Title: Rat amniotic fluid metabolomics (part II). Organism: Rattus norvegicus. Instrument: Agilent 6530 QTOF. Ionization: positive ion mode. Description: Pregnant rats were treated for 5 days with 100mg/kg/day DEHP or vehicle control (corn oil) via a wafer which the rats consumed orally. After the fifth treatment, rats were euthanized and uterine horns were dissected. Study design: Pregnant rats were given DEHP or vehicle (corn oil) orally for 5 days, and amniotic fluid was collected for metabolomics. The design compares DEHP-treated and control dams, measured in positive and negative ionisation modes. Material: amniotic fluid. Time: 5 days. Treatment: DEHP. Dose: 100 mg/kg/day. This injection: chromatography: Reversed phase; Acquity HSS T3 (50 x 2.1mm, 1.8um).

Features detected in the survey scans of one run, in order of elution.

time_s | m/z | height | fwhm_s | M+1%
1691 | 187.986 | 2.2e3 | 5 | -
1691 | 128.982 | 2.2e3 | 35 | -
1692 | 696.575 | 5.5e3 | 15 | -
1692 | 673.613 | 2.6e3 | 7 | -
1693 | 658.611 | 3.0e3 | 8 | 50
1693 | 740.603 | 1.9e3 | 23 | -
1693 | 170.990 | 1.9e3 | 3 | -
1694 | 133.971 | 2.0e3 | 4 | -
1695 | 309.210 | 2.8e3 | 20 | -
1695 | 270.934 | 2.1e3 | 12 | -
1695 | 117.956 | 2.6e3 | 23 | -
1696 | 127.980 | 5.8e3 | 7 | -
1696 | 86.960 | 2.1e3 | 142 | -
1697 | 603.532 | 6.9e3 | 9 | 42
1697 | 214.986 | 2.1e3 | 6 | -
1698 | 178.951 | 1.9e3 | 8 | -
1701 | 229.943 | 2.8e3 | 57 | -
1703 | 926.729 | 3.7e3 | 52 | -
1703 | 147.953 | 3.3e3 | 31 | -
1703 | 272.944 | 2.8e3 | 5 | -
1703 | 169.080 | 2.3e3 | 7 | -
1703 | 178.950 | 2.1e3 | 13 | -
1705 | 270.934 | 2.2e3 | 30 | -
1705 | 144.065 | 2.5e3 | 8 | -
1706 | 925.725 | 5.8e3 | 57 | -
1707 | 127.981 | 5.6e3 | 16 | -
1708 | 672.578 | 3.6e3 | 37 | -
1708 | 295.195 | 3.1e3 | 72 | -
1708 | 927.738 | 2.5e3 | 83 | -
1710 | 309.210 | 2.9e3 | 40 | -
1710 | 229.942 | 2.7e3 | 9 | -
1710 | 239.149 | 1.9e3 | 9 | -
1711 | 127.956 | 8.2e3 | 33 | -
1711 | 144.981 | 3.9e3 | 6 | -
1712 | 337.237 | 2.0e3 | 24 | -
1713 | 875.708 | 3.0e3 | 56 | -
1715 | 128.982 | 2.7e3 | 14 | -
1716 | 169.082 | 2.3e3 | 4 | -
1717 | 561.399 | 4.6e3 | 3 | -
1717 | 605.425 | 4.5e3 | 3 | 34
